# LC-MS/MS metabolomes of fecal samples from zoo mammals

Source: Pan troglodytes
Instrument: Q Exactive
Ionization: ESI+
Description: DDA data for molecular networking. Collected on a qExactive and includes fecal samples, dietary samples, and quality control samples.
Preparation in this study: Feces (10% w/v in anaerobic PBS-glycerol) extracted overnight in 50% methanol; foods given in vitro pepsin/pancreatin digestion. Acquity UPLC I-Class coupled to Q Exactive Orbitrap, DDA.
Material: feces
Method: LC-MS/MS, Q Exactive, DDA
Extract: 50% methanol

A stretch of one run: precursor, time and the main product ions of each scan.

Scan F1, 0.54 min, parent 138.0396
Dominant, 60-100% at m/z 84.9597; 133.0345.
Major, 25-60% at m/z 56.9651; 115.0240.
Minor, 5-25% at m/z 97.9913; 100.0243; 102.9702; 103.0237.
Trace, 0-5% at m/z 60.9579; 102.0219; 128.9508.

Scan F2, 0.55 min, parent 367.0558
Dominant, 60-100% at m/z 270.9940; 275.0463; 292.9766.
Major, 25-60% at m/z 90.9764; 247.0148; 265.0243; 291.9798; 293.0573; 320.9718.
Minor, 5-25% at m/z 204.9929; 205.9943; 216.9506; 223.0028; 224.0067; 225.0005; 234.9608; 237.0690; 269.9974; 274.9411; 317.0497; 319.9763; 322.3580.

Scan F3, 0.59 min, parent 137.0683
Dominant, 60-100% at m/z 104.9922.
Major, 25-60% at m/z 62.9819; 137.0684.
Minor, 5-25% at m/z 96.9219.
Trace, 0-5% at m/z 54.9058; 88.9973.

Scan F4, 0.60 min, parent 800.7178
Dominant, 60-100% at m/z 112.8957.
Major, 25-60% at m/z 96.9217; 114.8930.
Minor, 5-25% at m/z 80.9478; 98.9189; 198.8623; 254.8228; 256.8202; 272.7939; 274.7919; 288.7686.
Trace, 0-5% at m/z 82.9449; 116.8910; 196.8650; 258.8173; 270.7978; 304.7426; 318.8023; 320.7997.

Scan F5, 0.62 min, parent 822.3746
Dominant, 60-100% at m/z 112.8957; 114.8931.
Major, 25-60% at m/z 96.9218.
Minor, 5-25% at m/z 80.9478; 98.9192; 116.8907; 140.9891; 301.3521; 674.2270.
Trace, 0-5% at m/z 68.0497; 114.1441; 189.8872.

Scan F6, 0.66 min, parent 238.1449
Dominant, 60-100% at m/z 177.9923.
Minor, 5-25% at m/z 90.9477; 104.9924; 133.9665; 145.9661; 149.9608; 151.9765; 163.9766; 164.9844; 178.9942.
Trace, 0-5% at m/z 72.9374; 89.9397; 107.9500; 125.9613; 147.9454; 147.9804; 165.9926; 167.9939; 179.9710; 189.9935; 208.0037; 221.0037.

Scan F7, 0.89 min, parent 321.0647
Dominant, 60-100% at m/z 229.0182.
Major, 25-60% at m/z 228.9806; 246.9803.
Minor, 5-25% at m/z 199.0081; 211.0078.
Trace, 0-5% at m/z 149.0121; 154.9816; 172.9531; 222.0126; 223.0119; 228.0225; 247.0296.

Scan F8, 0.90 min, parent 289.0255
Dominant, 60-100% at m/z 209.0591; 214.9893; 289.0264.
Major, 25-60% at m/z 214.9359.
Minor, 5-25% at m/z 172.9789; 196.9790; 202.9901; 205.0377; 208.0734; 232.9997.
Trace, 0-5% at m/z 95.0852; 96.8915; 105.0684; 125.0597; 135.0233; 153.0750; 166.9582; 246.9565; 247.0158; 271.0158.

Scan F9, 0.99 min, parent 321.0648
Dominant, 60-100% at m/z 229.0183.
Major, 25-60% at m/z 228.9769; 246.9799.
Minor, 5-25% at m/z 149.0120; 184.0281; 191.0229; 199.0081; 202.0386; 211.0077.
Trace, 0-5% at m/z 172.9523; 228.0219; 247.0295.

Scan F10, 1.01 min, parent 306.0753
Dominant, 60-100% at m/z 188.0498; 213.0016; 232.0393.
Major, 25-60% at m/z 270.0554.
Minor, 5-25% at m/z 176.0471; 177.0445; 186.0346; 204.0445; 209.0594; 214.0016; 231.0105.
Trace, 0-5% at m/z 95.0856; 175.0447; 177.0314; 230.0616; 232.0152; 242.0616; 246.0541; 250.0511; 258.0561; 264.0653; 288.0642.

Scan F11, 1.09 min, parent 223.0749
Dominant, 60-100% at m/z 149.0123; 149.0388; 223.0753.
Major, 25-60% at m/z 135.0232; 167.0495; 182.9507.
Minor, 5-25% at m/z 123.0231; 131.0016; 153.0338; 164.9847; 167.0230.
Trace, 0-5% at m/z 95.0854; 121.0642; 121.1009; 133.1009; 137.0388; 152.9397; 163.1116; 177.0063; 181.9538; 205.0373; 205.0668.

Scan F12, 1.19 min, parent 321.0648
Dominant, 60-100% at m/z 229.0183.
Major, 25-60% at m/z 228.9765; 246.9791.
Minor, 5-25% at m/z 199.0081; 211.0077.
Trace, 0-5% at m/z 149.0123; 228.0223.
